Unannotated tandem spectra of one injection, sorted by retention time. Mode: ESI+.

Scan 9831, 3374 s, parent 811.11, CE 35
{"ions": [[666.02, 10.4], [680.11, 38.9], [681.16, 6.2], [722.66, 8.6], [727.62, 4.2], [736.61, 100.0], [737.54, 20.0], [788.08, 16.4], [789.04, 6.1], [793.54, 5.4], [801.67, 4.8]]}

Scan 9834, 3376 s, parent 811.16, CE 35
{"ions": [[438.02, 5.3], [666.03, 8.6], [680.08, 35.7], [681.05, 9.6], [722.70, 9.9], [736.59, 100.0], [737.55, 21.0], [787.85, 9.0], [788.55, 8.9], [793.35, 4.5], [801.76, 5.6]]}

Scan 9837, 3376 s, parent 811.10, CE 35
{"ions": [[438.06, 8.3], [665.84, 10.6], [666.54, 6.7], [680.10, 67.4], [681.04, 13.6], [722.55, 17.7], [723.50, 4.7], [728.00, 5.3], [736.33, 100.0], [737.03, 77.9], [737.89, 9.6], [787.83, 10.3], [788.59, 19.2], [789.43, 4.5], [793.16, 16.2], [801.64, 6.1]]}

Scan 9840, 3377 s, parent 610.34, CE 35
{"ions": [[195.12, 12.6], [236.20, 7.3], [365.29, 11.3], [366.31, 4.3], [368.31, 9.1], [397.29, 100.0], [398.28, 23.4], [436.15, 13.9], [448.24, 89.1], [449.21, 22.5], [577.30, 23.0], [578.35, 7.7]]}

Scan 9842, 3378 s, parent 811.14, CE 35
{"ions": [[438.04, 5.2], [665.84, 7.7], [666.48, 5.0], [680.06, 43.5], [680.91, 8.1], [722.67, 10.3], [736.59, 100.0], [737.53, 15.3], [787.78, 8.9], [788.53, 11.1], [793.09, 6.4], [801.75, 5.3]]}

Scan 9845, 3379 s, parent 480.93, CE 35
{"ions": [[438.01, 50.0], [439.20, 18.5], [440.00, 100.0], [440.96, 15.1], [455.71, 6.6], [457.51, 16.5]]}

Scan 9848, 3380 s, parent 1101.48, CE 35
{"ions": [[339.26, 4.0], [485.25, 11.0], [486.20, 10.7], [607.30, 11.0], [632.24, 5.8], [647.28, 21.1], [648.34, 6.1], [665.29, 100.0], [666.29, 22.4], [834.37, 4.3], [891.40, 5.3], [892.34, 14.1], [1043.40, 36.5], [1044.51, 7.6], [1083.50, 25.3], [1084.62, 11.0]]}

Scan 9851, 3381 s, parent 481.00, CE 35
{"ions": [[438.05, 56.9], [439.19, 16.8], [440.00, 100.0], [441.00, 14.6], [455.72, 8.2], [456.97, 5.3], [457.66, 12.2]]}

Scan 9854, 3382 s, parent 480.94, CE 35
{"ions": [[438.06, 48.5], [439.31, 17.5], [440.08, 100.0], [441.03, 15.4], [455.47, 7.8], [457.55, 15.4]]}

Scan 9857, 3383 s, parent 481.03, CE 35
{"ions": [[439.34, 22.8], [440.04, 100.0], [440.98, 18.7], [457.57, 16.6]]}

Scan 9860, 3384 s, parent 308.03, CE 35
{"ions": [[175.00, 10.9], [180.08, 4.6], [201.98, 32.5], [208.14, 9.1], [209.09, 10.6], [238.01, 4.0], [244.01, 91.7], [245.07, 25.7], [265.91, 64.8], [266.90, 11.6], [280.00, 100.0], [281.01, 11.3]]}

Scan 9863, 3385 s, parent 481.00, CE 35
{"ions": [[437.99, 17.3], [438.98, 12.7], [439.97, 100.0], [441.01, 14.8], [457.48, 17.3]]}

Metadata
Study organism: Lotus japonicus
MS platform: LTQ-FT (Thermo Fisher Scientific)
Run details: ecotype: MG-20; tissue: flower; organism: Lotus japonicus
Dataset: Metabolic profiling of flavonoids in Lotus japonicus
